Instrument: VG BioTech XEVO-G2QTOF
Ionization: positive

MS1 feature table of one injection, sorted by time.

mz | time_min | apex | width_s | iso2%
233.078 | 12.66 | 3.1e2 | 6 | -
182.191 | 12.66 | 3.2e2 | 6 | -
112.087 | 12.69 | 3.6e2 | 8 | -
335.204 | 12.69 | 2.6e2 | 10 | -
141.140 | 12.69 | 1.6e2 | 3 | -
169.087 | 12.71 | 1.9e2 | 7 | -
527.221 | 12.71 | 1.7e2 | 3 | -
429.005 | 12.71 | 1.6e2 | 4 | -
128.109 | 12.71 | 1.6e2 | 7 | -
236.963 | 12.71 | 3.7e2 | 7 | -
251.185 | 12.71 | 2.0e2 | 9 | -
207.163 | 12.71 | 1.6e2 | 6 | -
429.241 | 12.71 | 1.5e2 | 5 | -
365.176 | 12.71 | 1.5e2 | 4 | -
60.044 | 12.71 | 1.3e2 | 5 | -
541.218 | 12.72 | 2.5e2 | 7 | -
152.106 | 12.72 | 1.9e2 | 9 | -
191.959 | 12.72 | 1.8e2 | 7 | -
385.204 | 12.72 | 1.3e2 | 8 | -
369.208 | 12.72 | 1.3e2 | 3 | -
141.138 | 12.73 | 1.5e2 | 3 | -
171.146 | 12.74 | 3.2e2 | 10 | -
507.230 | 12.74 | 1.4e2 | 3 | -
367.189 | 12.75 | 5.8e2 | 4 | -
111.090 | 12.75 | 2.9e2 | 9 | -
122.925 | 12.75 | 2.6e2 | 2 | -
509.229 | 12.75 | 1.8e2 | 3 | -
351.193 | 12.75 | 2.9e2 | 4 | -
138.091 | 12.77 | 2.4e2 | 4 | -
188.980 | 12.79 | 8.0e2 | 4 | -
178.991 | 12.79 | 6.8e2 | 7 | -
116.071 | 12.79 | 4.9e2 | 5 | -
153.959 | 12.79 | 4.4e2 | 6 | -
201.976 | 12.79 | 3.4e2 | 5 | -
144.989 | 12.79 | 2.3e2 | 5 | -
131.534 | 12.83 | 8.2e2 | 5 | -
158.986 | 12.83 | 7.2e2 | 5 | -
99.513 | 12.83 | 3.6e2 | 6 | -
114.016 | 12.83 | 3.1e2 | 7 | -
102.033 | 12.84 | 2.3e2 | 4 | -
176.948 | 12.84 | 1.9e2 | 4 | -
115.964 | 12.85 | 7.3e2 | 5 | -
100.509 | 12.85 | 1.7e2 | 6 | -
137.964 | 12.86 | 4.5e2 | 8 | -
137.989 | 12.86 | 2.8e2 | 3 | -
130.493 | 12.86 | 2.7e2 | 3 | -
527.193 | 12.86 | 2.4e2 | 3 | -
188.954 | 12.86 | 1.4e2 | 4 | -
183.969 | 12.86 | 1.3e2 | 5 | -
108.959 | 12.87 | 2.6e2 | 4 | -
224.989 | 12.87 | 2.2e2 | 5 | -
166.988 | 12.87 | 2.0e2 | 5 | -
130.008 | 12.87 | 4.4e2 | 4 | -
200.971 | 12.87 | 2.3e2 | 4 | -
181.979 | 12.87 | 2.1e2 | 5 | -
341.897 | 12.87 | 1.8e2 | 4 | -
146.980 | 12.87 | 1.5e2 | 3 | -
127.970 | 12.89 | 3.6e2 | 3 | -
143.039 | 12.89 | 3.0e2 | 8 | -
166.955 | 12.89 | 2.0e2 | 2 | -
174.956 | 12.90 | 6.9e2 | 2 | -
172.958 | 12.90 | 5.5e2 | 2 | -
110.521 | 12.90 | 3.1e2 | 4 | -
131.931 | 12.90 | 1.5e2 | 1 | -
176.954 | 12.90 | 3.4e2 | 2 | -
151.978 | 12.90 | 2.1e2 | 3 | -
108.024 | 12.90 | 1.6e2 | 4 | -
153.012 | 12.90 | 1.4e2 | 4 | -
140.951 | 12.91 | 3.3e2 | 6 | -
253.907 | 12.91 | 3.3e2 | 3 | -
283.903 | 12.91 | 1.5e2 | 4 | -
171.148 | 12.91 | 1.4e2 | 1 | -
354.843 | 12.92 | 3.2e2 | 2 | -
188.958 | 12.92 | 2.3e2 | 1 | -
356.838 | 12.92 | 1.9e2 | 2 | -
201.971 | 12.92 | 1.8e2 | 2 | -
193.005 | 12.92 | 1.4e2 | 8 | -
146.976 | 12.92 | 1.3e2 | 2 | -
284.910 | 12.92 | 4.1e2 | 7 | -
160.983 | 12.92 | 3.1e2 | 3 | -
165.983 | 12.92 | 7.9e2 | 9 | -
249.914 | 12.92 | 5.8e2 | 3 | -
258.887 | 12.92 | 2.2e2 | 6 | -
254.915 | 12.93 | 6.9e2 | 5 | -
356.845 | 12.93 | 2.5e2 | 2 | -
213.887 | 12.93 | 2.4e2 | 6 | -
255.913 | 12.93 | 1.7e2 | 6 | -
245.881 | 12.93 | 1.3e2 | 4 | -
144.982 | 12.93 | 3.8e2 | 9 | -
140.949 | 12.93 | 2.9e2 | 5 | -
190.957 | 12.93 | 2.8e2 | 3 | -
146.981 | 12.93 | 2.3e2 | 3 | -
213.895 | 12.93 | 1.7e2 | 7 | -
286.905 | 12.93 | 1.5e2 | 1 | -
158.002 | 12.94 | 8.7e2 | 11 | -
186.982 | 12.94 | 5.5e2 | 4 | -
130.009 | 12.94 | 4.8e2 | 7 | -
143.957 | 12.94 | 1.8e2 | 1 | -
238.940 | 12.94 | 1.7e2 | 4 | -
158.983 | 12.94 | 1.4e2 | 9 | -
182.959 | 12.95 | 4.6e2 | 8 | -
140.994 | 12.95 | 2.9e2 | 17 | -
153.010 | 12.95 | 1.6e2 | 4 | -
108.962 | 12.98 | 1.6e2 | 7 | -
143.044 | 12.98 | 1.4e2 | 6 | -
110.520 | 12.99 | 4.6e2 | 15 | -
109.022 | 12.99 | 3.6e2 | 7 | -
137.986 | 12.99 | 2.6e2 | 7 | -
111.984 | 12.99 | 2.6e2 | 13 | -
178.988 | 12.99 | 2.2e2 | 4 | -
188.954 | 12.99 | 2.1e2 | 4 | -
234.947 | 12.99 | 1.8e2 | 5 | -
140.953 | 12.99 | 1.8e2 | 13 | -
115.961 | 12.99 | 1.7e2 | 5 | -
170.469 | 12.99 | 1.7e2 | 2 | -
200.994 | 12.99 | 1.4e2 | 8 | -
102.012 | 13.00 | 2.8e2 | 9 | -
115.963 | 13.00 | 2.1e2 | 13 | -
193.928 | 13.02 | 3.3e2 | 11 | -
142.954 | 13.02 | 1.7e2 | 4 | -
152.994 | 13.02 | 1.4e2 | 6 | -
146.984 | 13.03 | 1.9e2 | 7 | -
219.924 | 13.03 | 1.8e2 | 11 | -
111.965 | 13.03 | 1.7e2 | 5 | -
183.969 | 13.03 | 1.3e2 | 3 | -
200.999 | 13.03 | 1.3e2 | 7 | -
199.987 | 13.04 | 4.9e2 | 23 | -
143.960 | 13.04 | 2.8e2 | 8 | -
223.993 | 13.04 | 2.8e2 | 9 | -
141.980 | 13.04 | 2.3e2 | 5 | -
98.984 | 13.04 | 1.6e2 | 5 | -
114.965 | 13.04 | 1.6e2 | 8 | -
219.928 | 13.04 | 1.6e2 | 8 | -
180.988 | 13.05 | 2.2e2 | 8 | -
234.960 | 13.05 | 2.2e2 | 9 | -
208.943 | 13.05 | 2.2e2 | 6 | -
147.935 | 13.05 | 2.0e2 | 5 | -
170.977 | 13.05 | 1.9e2 | 10 | -
156.987 | 13.05 | 1.9e2 | 6 | -
98.512 | 13.07 | 5.0e2 | 13 | -
178.467 | 13.07 | 1.5e2 | 4 | -
154.967 | 13.08 | 6.1e2 | 23 | -
236.943 | 13.08 | 1.6e2 | 10 | -
182.963 | 13.11 | 5.8e2 | 7 | -
183.987 | 13.11 | 3.0e2 | 8 | -
111.968 | 13.11 | 1.7e2 | 8 | -
155.972 | 13.11 | 1.7e2 | 13 | -
234.948 | 13.11 | 1.5e2 | 11 | -
96.961 | 13.12 | 3.9e2 | 29 | -
90.008 | 13.12 | 1.6e2 | 12 | -
180.993 | 13.13 | 1.4e2 | 11 | -
159.959 | 13.14 | 3.6e2 | 7 | -
114.971 | 13.16 | 2.4e2 | 14 | -
156.962 | 13.16 | 2.3e2 | 10 | -
90.510 | 13.17 | 2.1e2 | 8 | -
276.896 | 13.17 | 1.8e2 | 10 | -
171.993 | 13.18 | 7.8e2 | 26 | -
154.963 | 13.18 | 3.7e2 | 6 | -
210.931 | 13.18 | 1.8e2 | 5 | -
146.979 | 13.18 | 1.4e2 | 6 | -
89.504 | 13.19 | 3.1e2 | 9 | -
172.995 | 13.19 | 1.8e2 | 6 | -
186.977 | 13.19 | 1.7e2 | 5 | -
180.984 | 13.19 | 1.5e2 | 10 | -
187.956 | 13.19 | 1.5e2 | 8 | -
128.969 | 13.21 | 1.8e2 | 9 | -
172.959 | 13.21 | 1.6e2 | 9 | -
97.969 | 13.24 | 4.9e2 | 18 | -
145.952 | 13.24 | 2.6e2 | 6 | -
112.955 | 13.25 | 1.6e2 | 9 | -
200.973 | 13.26 | 1.6e2 | 13 | -
202.956 | 13.27 | 2.4e2 | 6 | -
125.965 | 13.27 | 1.4e2 | 6 | -
169.961 | 13.27 | 1.3e2 | 2 | -
96.964 | 13.28 | 2.8e2 | 3 | -
241.883 | 13.28 | 2.8e2 | 20 | -
137.963 | 13.28 | 2.0e2 | 12 | -
147.930 | 13.29 | 1.7e2 | 12 | -
138.481 | 13.29 | 1.4e2 | 2 | -
159.963 | 13.30 | 5.0e2 | 11 | -
126.970 | 13.30 | 1.7e2 | 7 | -
201.955 | 13.30 | 1.3e2 | 8 | -
142.960 | 13.31 | 5.2e2 | 8 | -
149.929 | 13.31 | 2.4e2 | 9 | -
145.954 | 13.32 | 3.1e2 | 7 | -
126.974 | 13.32 | 2.1e2 | 5 | -
180.990 | 13.32 | 1.3e2 | 8 | -
202.946 | 13.33 | 2.4e2 | 10 | -
183.987 | 13.33 | 2.0e2 | 5 | -
156.966 | 13.34 | 4.3e2 | 18 | -
114.967 | 13.34 | 2.2e2 | 5 | -
131.968 | 13.34 | 2.0e2 | 9 | -
259.893 | 13.37 | 1.7e2 | 7 | -
141.982 | 13.37 | 1.7e2 | 7 | -
186.987 | 13.37 | 1.6e2 | 7 | -
242.886 | 13.37 | 1.5e2 | 5 | -
142.989 | 13.37 | 1.4e2 | 5 | -
102.013 | 13.37 | 1.4e2 | 12 | -
172.975 | 13.40 | 1.5e2 | 8 | -
258.886 | 13.41 | 2.9e2 | 13 | -
187.962 | 13.41 | 2.8e2 | 9 | -
142.963 | 13.42 | 3.1e2 | 8 | -
97.968 | 13.43 | 6.4e2 | 40 | -
137.963 | 13.43 | 2.0e2 | 5 | -
114.970 | 13.43 | 1.7e2 | 8 | -
126.956 | 13.43 | 1.6e2 | 4 | -
208.946 | 13.44 | 2.0e2 | 6 | -
304.888 | 13.44 | 1.4e2 | 3 | -
171.996 | 13.46 | 2.6e2 | 5 | -
114.973 | 13.46 | 2.4e2 | 6 | -
195.992 | 13.46 | 1.5e2 | 10 | -
131.970 | 13.47 | 2.6e2 | 3 | -
169.978 | 13.47 | 2.1e2 | 9 | -
303.878 | 13.47 | 1.4e2 | 6 | -
149.929 | 13.48 | 1.6e2 | 6 | -
137.966 | 13.48 | 1.4e2 | 6 | -
159.968 | 13.51 | 8.1e2 | 14 | -
157.998 | 13.51 | 1.9e2 | 7 | -
184.959 | 13.51 | 1.4e2 | 8 | -
146.936 | 13.52 | 3.1e2 | 4 | -
158.005 | 13.52 | 1.8e2 | 13 | -
171.148 | 13.52 | 1.5e2 | 4 | -
184.987 | 13.53 | 4.1e2 | 8 | -
171.992 | 13.53 | 2.2e2 | 3 | -
169.973 | 13.53 | 2.0e2 | 2 | -
164.948 | 13.54 | 2.4e2 | 3 | -
182.958 | 13.54 | 2.3e2 | 8 | -
100.934 | 13.54 | 1.8e2 | 3 | -
143.959 | 13.55 | 6.7e2 | 32 | -
158.001 | 13.55 | 1.7e2 | 3 | -
156.962 | 13.56 | 1.6e2 | 5 | -
145.952 | 13.58 | 2.9e2 | 7 | -
154.989 | 13.58 | 2.0e2 | 7 | -
145.928 | 13.59 | 3.2e2 | 4 | -
182.963 | 13.59 | 2.8e2 | 13 | -
161.969 | 13.59 | 2.2e2 | 9 | -
96.961 | 13.61 | 3.3e2 | 14 | -
164.943 | 13.61 | 2.4e2 | 7 | -
156.971 | 13.61 | 2.0e2 | 6 | -
163.940 | 13.61 | 6.7e2 | 17 | -
140.995 | 13.61 | 1.9e2 | 9 | -
99.967 | 13.61 | 1.7e2 | 4 | -
171.995 | 13.62 | 2.3e2 | 3 | -
89.943 | 13.66 | 1.7e2 | 4 | -
114.967 | 13.66 | 1.6e2 | 8 | -
157.999 | 13.66 | 1.4e2 | 3 | -
117.939 | 13.67 | 1.5e2 | 2 | -
139.963 | 13.68 | 5.4e2 | 6 | -
133.951 | 13.68 | 1.9e2 | 3 | -
100.934 | 13.68 | 1.3e2 | 6 | -
142.960 | 13.69 | 5.5e2 | 33 | -
145.953 | 13.69 | 4.4e2 | 2 | -
263.862 | 13.70 | 1.6e2 | 2 | -
258.882 | 13.71 | 1.8e2 | 4 | -
172.980 | 13.71 | 1.6e2 | 3 | -
163.942 | 13.73 | 6.0e2 | 9 | -
136.949 | 13.73 | 3.2e2 | 5 | -
263.869 | 13.75 | 1.9e2 | 5 | -
172.975 | 13.75 | 1.4e2 | 4 | -
193.929 | 13.75 | 1.6e2 | 14 | -
159.968 | 13.76 | 7.4e2 | 41 | -
241.883 | 13.79 | 2.0e2 | 6 | -
145.929 | 13.80 | 4.8e2 | 7 | -
187.967 | 13.80 | 1.5e2 | 2 | -
139.963 | 13.81 | 6.1e2 | 15 | -
154.963 | 13.81 | 2.0e2 | 5 | -
131.926 | 13.81 | 1.3e2 | 5 | -
145.952 | 13.82 | 2.6e2 | 9 | -
182.963 | 13.82 | 2.1e2 | 11 | -
111.967 | 13.82 | 1.3e2 | 4 | -
156.966 | 13.83 | 1.6e2 | 4 | -
258.889 | 13.83 | 1.5e2 | 7 | -
246.867 | 13.83 | 1.4e2 | 2 | -
158.002 | 13.83 | 1.4e2 | 4 | -
96.961 | 13.84 | 2.2e2 | 2 | -
116.947 | 13.84 | 1.6e2 | 7 | -
107.946 | 13.84 | 1.6e2 | 3 | -
106.992 | 13.85 | 1.7e2 | 2 | -
136.956 | 13.85 | 2.6e2 | 4 | -
114.968 | 13.86 | 1.9e2 | 4 | -
172.974 | 13.87 | 1.5e2 | 2 | -
100.931 | 13.87 | 3.1e2 | 3 | -
161.966 | 13.88 | 1.9e2 | 3 | -
137.960 | 13.88 | 1.3e2 | 5 | -
117.934 | 13.89 | 5.7e2 | 29 | -
133.951 | 13.90 | 1.4e2 | 4 | -
184.985 | 13.93 | 3.8e2 | 4 | -
164.951 | 13.93 | 2.2e2 | 7 | -
164.947 | 13.93 | 3.6e2 | 17 | -
178.944 | 13.93 | 1.4e2 | 6 | -
145.925 | 13.94 | 2.4e2 | 4 | -
89.940 | 13.95 | 1.7e2 | 6 | -
161.970 | 13.95 | 1.7e2 | 4 | -
235.870 | 13.95 | 2.8e2 | 2 | -
136.951 | 13.96 | 5.5e2 | 6 | -
161.967 | 13.98 | 2.8e2 | 3 | -
74.952 | 13.99 | 2.0e2 | 2 | -
146.937 | 14.00 | 7.0e2 | 14 | -
184.991 | 14.00 | 1.4e2 | 5 | -
145.958 | 14.01 | 1.4e2 | 6 | -
154.969 | 14.02 | 2.1e2 | 7 | -
116.947 | 14.02 | 1.7e2 | 5 | -
136.953 | 14.02 | 4.4e2 | 37 | -
182.960 | 14.02 | 1.8e2 | 10 | -
178.949 | 14.09 | 1.4e2 | 6 | -
143.958 | 14.10 | 4.4e2 | 4 | -
186.983 | 14.10 | 1.4e2 | 10 | -
159.971 | 14.12 | 4.5e2 | 2 | -
146.937 | 14.12 | 4.7e2 | 9 | -
263.867 | 14.12 | 1.8e2 | 2 | -
140.994 | 14.12 | 1.6e2 | 3 | -
161.971 | 14.13 | 2.2e2 | 8 | -
258.888 | 14.14 | 1.8e2 | 2 | -
184.985 | 14.14 | 3.6e2 | 11 | -
145.955 | 14.15 | 2.4e2 | 3 | -
89.937 | 14.15 | 1.4e2 | 3 | -
164.945 | 14.16 | 2.7e2 | 4 | -
187.965 | 14.16 | 2.3e2 | 2 | -
100.930 | 14.17 | 2.4e2 | 6 | -
142.965 | 14.17 | 2.0e2 | 6 | -
154.966 | 14.17 | 2.3e2 | 6 | -
182.985 | 14.18 | 5.2e2 | 18 | -
142.958 | 14.18 | 3.2e2 | 10 | -
153.124 | 14.18 | 1.5e2 | 5 | -
258.882 | 14.19 | 1.8e2 | 11 | -
169.977 | 14.23 | 1.4e2 | 7 | -
258.890 | 14.24 | 3.0e2 | 2 | -
128.971 | 14.24 | 1.3e2 | 5 | -
186.959 | 14.24 | 6.9e2 | 4 | -
89.939 | 14.24 | 1.9e2 | 2 | -
164.947 | 14.26 | 3.8e2 | 2 | -
182.962 | 14.26 | 2.4e2 | 3 | -
187.963 | 14.26 | 2.3e2 | 3 | -
161.967 | 14.26 | 2.1e2 | 3 | -
117.934 | 14.26 | 6.3e2 | 16 | -
186.982 | 14.26 | 1.4e2 | 9 | -
156.965 | 14.27 | 2.9e2 | 2 | -
139.964 | 14.28 | 2.7e2 | 4 | -
139.985 | 14.28 | 1.4e2 | 3 | -
159.967 | 14.30 | 5.8e2 | 7 | -
112.955 | 14.30 | 2.6e2 | 5 | -
184.958 | 14.31 | 1.6e2 | 5 | -
159.959 | 14.32 | 1.9e2 | 8 | -
154.965 | 14.32 | 1.6e2 | 7 | -
131.930 | 14.32 | 1.5e2 | 3 | -
184.987 | 14.33 | 1.6e2 | 4 | -
156.964 | 14.33 | 1.6e2 | 4 | -
142.960 | 14.36 | 3.4e2 | 4 | -
187.959 | 14.36 | 1.9e2 | 5 | -
182.965 | 14.36 | 1.7e2 | 5 | -
158.004 | 14.37 | 2.0e2 | 6 | -
114.968 | 14.38 | 1.5e2 | 5 | -
235.871 | 14.39 | 1.8e2 | 4 | -
142.957 | 14.39 | 1.4e2 | 3 | -
145.929 | 14.40 | 5.2e2 | 39 | -
159.969 | 14.40 | 4.7e2 | 7 | -
241.884 | 14.40 | 1.6e2 | 2 | -
156.966 | 14.41 | 2.2e2 | 5 | -
164.947 | 14.41 | 2.1e2 | 4 | -
161.969 | 14.41 | 1.7e2 | 5 | -
107.950 | 14.42 | 4.9e2 | 24 | -
113.960 | 14.43 | 3.0e2 | 4 | -
263.864 | 14.43 | 1.3e2 | 1 | -
156.962 | 14.44 | 2.0e2 | 6 | -
178.949 | 14.44 | 1.6e2 | 5 | -
146.933 | 14.45 | 2.0e2 | 2 | -
142.962 | 14.45 | 2.2e2 | 6 | -
133.950 | 14.45 | 1.5e2 | 3 | -
128.949 | 14.46 | 8.6e2 | 3 | -
171.994 | 14.46 | 1.5e2 | 2 | -
182.993 | 14.46 | 1.7e2 | 5 | -
184.957 | 14.46 | 1.6e2 | 4 | -
114.972 | 14.46 | 1.5e2 | 4 | -
131.968 | 14.46 | 1.4e2 | 8 | -
154.969 | 14.47 | 1.6e2 | 4 | -
139.966 | 14.48 | 2.3e2 | 7 | -
182.964 | 14.48 | 1.5e2 | 5 | -
186.980 | 14.52 | 1.4e2 | 3 | -
97.967 | 14.52 | 3.9e2 | 5 | -
145.935 | 14.53 | 2.3e2 | 2 | -
186.982 | 14.53 | 1.6e2 | 1 | -
164.948 | 14.53 | 1.5e2 | 5 | -
130.004 | 14.53 | 1.4e2 | 4 | -
275.891 | 14.54 | 1.6e2 | 1 | -
258.882 | 14.57 | 1.4e2 | 4 | -
182.986 | 14.57 | 4.0e2 | 10 | -
154.965 | 14.58 | 1.9e2 | 7 | -
112.954 | 14.58 | 1.4e2 | 5 | -
97.966 | 14.59 | 3.1e2 | 2 | -
96.965 | 14.59 | 1.7e2 | 2 | -
156.966 | 14.60 | 2.4e2 | 11 | -
145.950 | 14.60 | 1.7e2 | 6 | -
187.958 | 14.60 | 1.5e2 | 6 | -
186.958 | 14.61 | 7.4e2 | 5 | -
159.973 | 14.61 | 2.7e2 | 2 | -
136.955 | 14.62 | 1.8e2 | 4 | -
182.986 | 14.63 | 4.2e2 | 15 | -
182.960 | 14.63 | 1.7e2 | 9 | -
159.968 | 14.65 | 4.8e2 | 9 | -
164.945 | 14.65 | 1.3e2 | 3 | -
